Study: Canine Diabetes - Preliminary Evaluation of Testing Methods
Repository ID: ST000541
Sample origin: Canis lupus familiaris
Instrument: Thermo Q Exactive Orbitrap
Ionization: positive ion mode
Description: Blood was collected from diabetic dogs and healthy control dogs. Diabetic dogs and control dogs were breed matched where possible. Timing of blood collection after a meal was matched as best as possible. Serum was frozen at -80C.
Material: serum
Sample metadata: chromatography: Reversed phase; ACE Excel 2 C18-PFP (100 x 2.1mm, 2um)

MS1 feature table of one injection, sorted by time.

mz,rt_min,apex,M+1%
170.081,6.76,2.8e5,10
231.083,6.77,2.8e5,8
209.101,6.77,2.0e5,-
237.086,6.80,6.4e5,13
189.123,6.80,4.0e5,9
198.123,6.81,2.1e5,-
115.075,6.81,1.9e5,-
286.103,6.81,1.9e5,-
157.083,6.82,1.3e6,7
138.091,6.82,9.3e5,8
231.170,6.83,3.3e5,12
82.022,6.84,3.3e5,-
353.196,6.85,2.2e5,29
221.091,6.85,5.0e5,12
146.117,6.87,2.2e5,-
122.096,6.88,3.0e5,10
210.112,6.88,2.5e5,12
382.170,6.88,2.5e5,15
220.117,6.88,2.0e5,-
251.077,6.88,7.5e5,13
273.059,6.88,6.2e5,10
137.046,6.88,2.8e5,-
210.562,6.88,2.3e5,-
176.128,6.88,2.2e5,-
175.034,6.88,2.0e5,-
111.044,6.91,4.0e5,6
129.055,6.92,4.5e5,-
230.138,6.92,2.0e5,-
235.107,6.92,1.8e5,-
212.206,6.93,2.8e5,-
173.128,6.94,2.7e5,10
183.099,6.94,4.7e5,10
143.106,6.94,3.5e5,8
165.054,6.94,2.7e5,11
247.128,6.95,2.4e5,-
227.138,6.96,1.8e5,8
231.133,6.96,2.0e5,-
189.102,6.96,1.4e6,13
311.123,6.97,1.9e5,18
244.154,6.97,2.8e5,12
279.097,6.98,2.9e5,15
181.072,6.99,2.8e5,-
228.134,6.99,2.2e5,11
160.097,7.00,5.0e5,8
178.573,7.00,4.1e5,16
99.014,7.00,3.2e5,-
178.122,7.01,4.9e5,-
263.084,7.01,3.4e5,15
134.044,7.02,2.0e5,-
171.112,7.02,1.0e6,9
183.062,7.02,1.8e5,-
89.507,7.04,8.5e5,-
312.129,7.04,4.4e5,12
151.039,7.04,3.3e5,-
134.036,7.04,4.9e5,-
111.044,7.04,2.3e5,-
74.060,7.04,2.1e5,-
129.055,7.04,2.8e5,-
216.159,7.04,1.9e5,15
99.014,7.05,3.0e5,-
208.133,7.05,2.0e5,-
89.507,7.06,8.8e5,-
139.051,7.06,5.0e5,-
270.190,7.06,1.8e5,-
88.023,7.06,2.8e5,-
136.073,7.06,2.8e5,-
279.097,7.06,1.8e5,18
304.150,7.07,5.2e5,14
223.107,7.07,7.1e5,15
210.076,7.08,1.2e6,11
165.541,7.08,2.6e5,17
171.112,7.08,5.2e5,9
113.060,7.09,6.6e5,6
92.522,7.09,5.8e5,-
126.039,7.09,3.1e5,-
151.123,7.09,1.9e5,16
227.139,7.09,1.9e5,-
140.552,7.10,6.8e5,-
182.078,7.10,2.1e5,-
142.086,7.10,6.5e5,9
82.022,7.10,4.1e5,-
229.118,7.10,2.4e5,10
116.016,7.11,1.9e5,-
172.096,7.12,1.1e6,9
212.139,7.12,2.4e5,-
194.078,7.12,1.1e6,7
244.154,7.12,4.4e5,15
217.154,7.12,2.8e5,15
230.138,7.14,4.9e5,13
207.110,7.14,4.5e5,10
185.128,7.14,2.5e5,10
158.096,7.15,4.2e5,18
154.097,7.15,3.2e5,-
261.144,7.16,1.1e6,11
201.123,7.16,2.2e5,-
255.133,7.18,1.3e6,14
237.123,7.18,5.5e5,12
275.109,7.18,2.7e5,10
227.138,7.18,3.6e5,10
212.139,7.18,2.7e5,11
249.120,7.18,2.7e5,13
89.507,7.19,9.2e5,-
82.022,7.19,4.3e5,-
231.170,7.19,9.1e5,12
88.023,7.19,2.4e5,-
158.117,7.20,1.8e5,-
218.102,7.20,3.1e5,11
247.128,7.21,5.6e5,10
89.507,7.22,9.4e5,-
88.023,7.22,2.3e5,-
215.138,7.22,2.0e5,10
203.091,7.23,1.8e5,-
181.083,7.24,4.6e5,8
141.091,7.24,3.4e5,-
227.138,7.24,1.9e5,-
77.999,7.24,1.8e5,-
196.096,7.26,1.9e5,14
192.068,7.27,6.4e5,7
158.117,7.29,3.2e5,-
171.112,7.29,1.0e6,9
144.982,7.29,6.5e5,-
89.507,7.29,9.9e5,-
82.022,7.29,4.6e5,-
83.517,7.29,1.9e5,-
146.980,7.30,2.8e5,-
244.154,7.30,6.1e5,13
198.123,7.31,3.0e5,22
82.022,7.31,4.1e5,-
328.232,7.32,7.4e5,16
161.064,7.32,6.4e5,14
74.060,7.33,2.8e5,-
88.023,7.34,2.3e5,-
223.094,7.34,2.2e5,-
82.022,7.34,4.1e5,-
192.138,7.35,6.0e5,12
225.109,7.35,1.9e5,12
100.029,7.35,3.5e5,-
89.507,7.36,1.0e6,-
232.154,7.36,9.6e5,14
172.096,7.37,8.9e5,9
231.206,7.37,2.5e5,16
82.022,7.37,4.7e5,-
236.127,7.38,3.9e5,13
102.007,7.38,1.8e5,-
168.113,7.39,3.0e5,10
258.169,7.41,4.7e5,15
367.149,7.41,5.4e5,17
295.005,7.42,2.6e5,-
195.112,7.42,1.9e5,-
188.128,7.42,3.7e5,11
143.073,7.43,2.0e5,-
240.032,7.43,8.7e5,13
229.118,7.43,1.8e5,-
197.128,7.43,1.3e6,10
144.081,7.43,2.6e5,18
224.068,7.44,6.3e5,14
185.128,7.44,2.8e5,-
314.180,7.44,2.5e5,14
319.136,7.44,2.2e5,-
175.034,7.44,1.8e5,-
307.977,7.46,3.2e5,11
83.517,7.46,2.0e5,-
82.022,7.46,4.3e5,-
223.107,7.46,3.3e5,12
152.070,7.46,2.9e5,-
231.170,7.46,2.4e5,-
136.112,7.46,3.6e5,14
209.128,7.47,4.3e5,13
123.049,7.47,2.8e5,-
152.036,7.47,6.7e5,12
206.044,7.48,2.9e5,13
232.117,7.48,2.4e5,-
132.081,7.48,5.2e5,-
102.006,7.48,1.9e5,-
156.113,7.48,1.9e5,-
215.084,7.49,1.2e6,9
79.018,7.49,5.0e5,-
91.024,7.49,2.8e5,-
99.014,7.50,2.9e5,-
102.061,7.50,1.9e5,-
146.060,7.50,8.9e5,11
281.113,7.51,3.0e5,15
170.081,7.51,2.0e5,-
194.175,7.51,2.5e5,-
166.144,7.51,2.0e5,-
183.113,7.52,7.5e5,9
131.107,7.52,2.5e5,-
211.107,7.52,2.2e5,-
243.182,7.52,3.0e5,33
218.081,7.52,1.2e6,16
179.581,7.52,2.5e5,19
327.200,7.53,1.3e6,16
372.258,7.53,2.9e5,19
183.077,7.53,2.6e5,18
217.097,7.54,2.4e5,-
180.099,7.54,2.1e5,-
79.018,7.55,5.4e5,-
296.160,7.56,3.5e5,15
222.148,7.56,2.2e5,-
179.073,7.56,2.0e5,29
